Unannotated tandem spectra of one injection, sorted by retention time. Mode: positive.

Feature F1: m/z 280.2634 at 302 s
|Mass|rel_int|
|:-:|:-:|
|280.2632|999|
|81.0704|711|
|67.0549|633|
|95.0859|587|
|69.0705|487|
|83.0860|387|
|55.0549|248|
|250.2531|240|
|109.1012|238|
|107.0858|236|
|79.0546|233|
|93.0702|216|
|56.0501|190|
|262.2517|172|
|91.0545|169|
|82.0655|164|
|57.0705|157|
|97.1016|155|
|133.1010|151|
|121.1012|151|
|123.1168|144|
|58.0293|136|

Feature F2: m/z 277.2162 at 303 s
|Mass|rel_int|
|:-:|:-:|
|137.0597|999|
|93.0702|644|
|107.0857|440|
|81.0704|424|
|135.1169|366|
|79.0547|364|
|121.1011|348|
|95.0859|334|
|67.0548|266|
|133.1012|230|
|105.0702|192|
|69.0705|187|
|83.0858|180|
|109.1014|180|
|147.1166|174|
|277.2158|164|
|149.1324|163|
|55.0549|160|
|119.0853|152|
|111.0807|135|
|109.0651|134|
|91.0544|133|

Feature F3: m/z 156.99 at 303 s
|Mass|rel_int|
|:-:|:-:|
|115.9642|999|
|125.0026|474|
|106.9922|405|
|74.9381|312|
|133.9746|167|
|97.0080|146|
|92.9485|98|
|78.9975|83|

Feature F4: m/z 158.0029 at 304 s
|Mass|rel_int|
|:-:|:-:|
|125.0027|999|
|106.9923|911|
|97.0080|320|
|115.9643|309|
|78.9976|178|
|117.9597|140|
|74.9381|122|
|128.9509|98|
|55.9351|81|
|133.9746|51|
|135.9454|47|
|76.9335|43|
|102.0917|40|
|92.9485|34|

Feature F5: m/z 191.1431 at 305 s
|Mass|rel_int|
|:-:|:-:|
|107.0859|999|
|109.1015|911|
|191.1430|632|
|133.1012|431|
|131.0856|430|
|173.1324|422|
|147.1169|312|
|105.0703|282|
|71.0498|247|
|121.1014|245|
|67.0549|208|
|149.1326|202|
|85.0654|165|
|93.0703|145|
|145.1013|128|
|121.0651|126|
|119.0857|124|
|135.0807|124|
|105.9632|116|
|81.0704|100|
|91.0548|97|
|97.0651|91|

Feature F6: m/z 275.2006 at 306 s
|Mass|rel_int|
|:-:|:-:|
|275.2003|999|
|147.1168|570|
|133.1012|510|
|105.0702|508|
|81.0704|421|
|93.0703|393|
|119.0857|390|
|95.0859|370|
|131.0856|338|
|107.0858|330|
|145.1011|295|
|159.1167|274|
|91.0546|254|
|109.0650|235|
|67.0548|232|
|69.0705|231|
|121.0650|218|
|83.0497|217|
|121.1013|215|
|257.1901|199|
|55.0550|182|
|79.0547|175|

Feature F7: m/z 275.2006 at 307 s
|Mass|rel_int|
|:-:|:-:|
|275.2005|999|
|105.0702|783|
|93.0703|773|
|81.0704|772|
|147.1168|762|
|133.1013|733|
|95.0859|585|
|107.0859|571|
|119.0858|558|
|67.0549|491|
|131.0857|464|
|91.0547|416|
|145.1012|412|
|69.0705|406|
|121.1014|405|
|83.0497|403|
|79.0548|380|
|109.0651|375|
|55.0550|353|
|159.1169|352|
|121.0650|307|
|83.0861|279|

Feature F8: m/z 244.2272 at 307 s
|Mass|rel_int|
|:-:|:-:|
|62.0607|999|
|57.0706|141|
|227.2004|107|
|71.0862|91|
|95.0859|83|
|85.1017|69|
|226.2164|55|
|109.1014|44|
|83.0859|32|
|81.0703|31|

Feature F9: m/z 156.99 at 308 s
|Mass|rel_int|
|:-:|:-:|
|115.9643|999|
|125.0026|427|
|106.9922|370|
|74.9381|305|
|133.9746|180|
|97.0079|143|
|92.9485|100|
|78.9976|75|

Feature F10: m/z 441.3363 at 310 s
|Mass|rel_int|
|:-:|:-:|
|137.1325|999|
|95.0859|985|
|81.0704|670|
|123.1170|505|
|109.1014|449|
|215.1431|193|
|64.0531|187|
|121.1012|168|
|135.1169|163|
|69.0705|147|
|159.1167|140|
|57.0706|139|
|149.1330|131|
|187.1475|129|
|83.0863|125|
|199.1480|125|
|119.0858|113|
|107.0858|110|
|133.1016|109|
|85.0652|107|
|67.0548|105|
|147.1169|96|

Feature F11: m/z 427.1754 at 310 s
|Mass|rel_int|
|:-:|:-:|
|363.1588|999|
|409.1640|676|
|391.1537|629|
|365.1743|390|
|381.1691|330|
|309.1122|284|
|177.0911|275|
|205.0858|223|
|373.1436|135|
|364.1610|128|
|307.0963|114|
|392.1573|106|
|410.1673|97|
|345.1484|95|
|188.0827|83|
|349.1056|83|
|227.0701|80|
|187.0753|79|
|347.1641|69|
|159.0805|66|
|335.0911|55|
|323.1272|35|

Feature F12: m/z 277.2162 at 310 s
|Mass|rel_int|
|:-:|:-:|
|93.0703|999|
|135.1169|809|
|107.0858|687|
|121.1013|680|
|81.0704|534|
|95.0859|426|
|79.0548|416|
|67.0549|393|
|149.1324|385|
|69.0705|277|
|277.2161|258|
|105.0703|250|
|109.1014|246|
|63.9169|228|
|147.1165|201|
|119.0857|198|
|55.0550|198|
|133.1012|190|
|91.0545|181|
|83.0861|172|
|111.0806|155|
|131.0853|139|

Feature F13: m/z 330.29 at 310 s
|Mass|rel_int|
|:-:|:-:|
|74.0606|999|
|75.0639|212|
|60.0451|140|
|56.0502|39|

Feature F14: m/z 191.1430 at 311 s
|Mass|rel_int|
|:-:|:-:|
|121.1013|999|
|191.1431|665|
|71.0497|368|
|173.1322|346|
|131.0856|271|
|105.9633|270|
|135.0805|263|
|133.1012|259|
|109.1014|223|
|107.0860|219|
|123.0806|210|
|95.0860|168|
|147.1169|164|
|145.1010|154|
|105.0702|141|
|149.1324|140|
|163.0277|140|
|149.0958|127|
|135.1168|122|
|119.0857|113|
|85.0652|107|
|97.0651|105|

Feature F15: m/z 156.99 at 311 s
|Mass|rel_int|
|:-:|:-:|
|115.9643|999|
|125.0027|462|
|106.9923|403|
|74.9381|316|
|133.9747|178|
|97.0080|141|
|92.9485|103|
|78.9976|81|

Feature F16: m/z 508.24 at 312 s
|Mass|rel_int|
|:-:|:-:|
|311.0549|999|
|312.0582|383|
|249.0756|336|
|297.0757|160|
|369.1329|154|
|231.0650|137|
|107.0494|132|
|195.0289|121|
|313.0687|86|
|233.0813|66|
|177.0183|47|
|299.0547|43|
|121.0649|36|
|367.1179|32|

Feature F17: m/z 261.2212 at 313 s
|Mass|rel_int|
|:-:|:-:|
|93.0702|999|
|121.1013|902|
|107.0858|810|
|81.0704|768|
|135.1168|733|
|149.1324|630|
|261.2210|595|
|243.2103|577|
|95.0859|543|
|79.0547|516|
|67.0548|449|
|163.1479|434|
|109.1015|329|
|133.1011|274|
|161.1324|272|
|147.1166|270|
|119.0857|264|
|173.1325|255|
|105.0702|237|
|145.1013|218|
|131.0856|218|
|159.1168|213|

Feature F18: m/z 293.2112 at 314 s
|Mass|rel_int|
|:-:|:-:|
|165.1273|999|
|95.0495|582|
|81.0704|437|
|163.1116|390|
|95.0859|358|
|181.1221|241|
|149.0961|240|
|107.0859|239|
|93.0704|223|
|275.2000|214|
|67.0548|213|
|55.0549|213|
|85.1015|210|
|121.1013|192|
|293.2097|189|
|119.0859|189|
|155.1063|172|
|109.1014|159|
|133.1011|155|
|145.1012|154|
|79.0547|148|
|147.1170|145|

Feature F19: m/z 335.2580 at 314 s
|Mass|rel_int|
|:-:|:-:|
|95.0859|999|
|81.0704|960|
|67.0548|685|
|109.1014|616|
|135.1169|515|
|93.0702|477|
|107.0858|450|
|121.1011|439|
|57.0342|374|
|149.1324|311|
|261.2214|276|
|335.2581|266|
|79.0547|245|
|145.1015|223|
|123.1168|215|
|69.0704|208|
|83.0862|201|
|133.1015|190|
|119.0856|189|
|147.1163|179|
|161.1324|164|
|105.0701|159|

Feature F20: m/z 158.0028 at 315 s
|Mass|rel_int|
|:-:|:-:|
|125.0026|999|
|106.9922|905|
|115.9643|330|
|97.0079|311|
|78.9975|192|
|117.9597|152|
|74.9381|138|
|128.9508|90|
|55.9351|79|
|133.9746|63|
|76.9335|51|
|135.9454|50|
|102.0916|49|
|92.9485|37|

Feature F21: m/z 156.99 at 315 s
|Mass|rel_int|
|:-:|:-:|
|115.9643|999|
|125.0026|403|
|106.9923|371|
|74.9381|304|
|133.9747|169|
|97.0080|125|
|92.9485|103|
|78.9975|75|

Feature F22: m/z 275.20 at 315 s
|Mass|rel_int|
|:-:|:-:|
|119.0857|999|
|133.1013|809|
|275.2007|778|
|105.0702|750|
|147.1168|594|
|91.0547|384|
|95.0858|351|
|159.1168|297|
|161.1320|291|
|145.1013|274|
|81.0702|271|
|107.0859|270|
|93.0703|268|
|69.0705|267|
|121.1017|225|
|79.0547|222|
|55.0550|203|
|109.1016|174|
|67.0549|171|
|131.0856|167|
|83.0859|166|
|149.0962|125|

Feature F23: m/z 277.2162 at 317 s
|Mass|rel_int|
|:-:|:-:|
|93.0703|999|
|135.1168|656|
|121.1013|635|
|107.0858|617|
|79.0547|586|
|81.0704|356|
|95.0859|291|
|67.0548|258|
|149.1324|247|
|69.0705|174|
|133.1013|158|
|109.1014|142|
|55.0550|134|
|119.0858|126|
|105.0701|123|
|277.2161|113|
|91.0546|113|
|83.0859|101|
|147.1167|93|
|97.1017|62|
|161.1328|59|
|131.0853|56|

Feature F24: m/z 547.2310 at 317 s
|Mass|rel_int|
|:-:|:-:|
|547.2297|999|
|515.2045|666|
|391.1161|585|
|355.1146|201|
|427.1733|189|
|475.1706|156|
|271.0582|152|
|378.1084|64|
|516.2021|58|
|431.1432|53|
|392.1197|48|
|493.7130|46|
|335.0469|45|
|374.4138|45|
|529.6982|44|
|78.8736|40|
|319.0585|40|
|333.6652|39|
|90.9867|39|
|311.0850|37|
|147.1572|35|

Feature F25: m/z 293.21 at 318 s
|Mass|rel_int|
|:-:|:-:|
|293.2102|999|
|81.0702|202|
|95.0497|150|
|93.0705|140|
|107.0861|122|
|105.0705|119|
|67.0549|111|
|275.2018|111|
|149.0964|110|
|133.1016|110|
|69.0706|108|
|95.0862|107|
|137.0964|101|
|109.1017|99|
|91.0549|90|
|57.0343|84|
|57.0707|82|
|151.1118|82|
|81.0342|81|
|219.1750|80|
|125.0601|80|
|163.1119|52|

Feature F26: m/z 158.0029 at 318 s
|Mass|rel_int|
|:-:|:-:|
|125.0026|999|
|106.9922|895|
|115.9643|385|
|97.0080|324|
|117.9597|186|
|78.9976|163|
|74.9381|156|
|128.9507|89|
|133.9746|79|
|55.9351|77|
|76.9335|55|
|92.9484|55|
|102.0917|42|
|135.9454|39|
|135.9701|32|

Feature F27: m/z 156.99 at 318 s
|Mass|rel_int|
|:-:|:-:|
|115.9643|999|
|125.0026|380|
|106.9922|317|
|74.9381|302|
|133.9747|155|
|97.0080|119|
|92.9485|100|
|78.9975|63|

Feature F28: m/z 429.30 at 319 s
|Mass|rel_int|
|:-:|:-:|
|233.1534|999|
|121.1012|200|
|123.0805|181|
|119.0856|153|
|215.1426|145|
|161.1325|136|
|147.1168|127|
|187.1480|112|
|217.1586|109|
|135.1167|106|
|145.1009|103|
|234.1567|96|
|163.1477|95|
|175.1116|93|
|107.0857|92|
|163.1118|89|
|109.1014|86|
|177.1280|71|
|189.1636|69|
|177.1635|66|
|133.1014|66|
|81.0703|59|

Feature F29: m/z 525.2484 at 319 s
|Mass|rel_int|
|:-:|:-:|
|249.0755|999|
|297.0755|447|
|231.0650|387|
|369.1329|299|
|195.0287|242|
|267.0861|127|
|177.0175|88|
|121.0649|82|
|250.0798|68|
|351.1245|53|
|147.0444|48|
|203.0333|47|
|107.0492|45|
|298.0791|38|
|165.0180|36|
|109.1015|34|
|232.0683|32|
|107.0859|32|
|370.1375|32|

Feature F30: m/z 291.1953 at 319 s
|Mass|rel_int|
|:-:|:-:|
|81.0704|999|
|119.0857|725|
|145.1012|630|
|147.0801|628|
|57.0342|597|
|67.0549|528|
|93.0703|502|
|91.0547|500|
|135.0806|499|
|131.0859|470|
|79.0548|433|
|95.0858|383|
|109.0647|370|
|117.0700|366|
|55.0549|353|
|97.1012|347|
|107.0859|315|
|105.0703|313|
|161.0964|307|
|121.1014|297|
|121.0649|282|
|129.0697|265|

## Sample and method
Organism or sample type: Euphorbiaceae
Acquired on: Q-Exactive Plus
Study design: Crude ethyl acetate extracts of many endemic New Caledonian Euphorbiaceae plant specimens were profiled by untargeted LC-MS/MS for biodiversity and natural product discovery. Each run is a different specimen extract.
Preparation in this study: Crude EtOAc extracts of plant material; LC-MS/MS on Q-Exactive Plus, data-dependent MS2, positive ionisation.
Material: plant crude extract
Setting: New Caledonia
Extract: ethyl acetate
Method: Q-Exactive Plus, ddMS2, positive mode
Project: New Caledonian Euphorbiaceae part2
MassIVE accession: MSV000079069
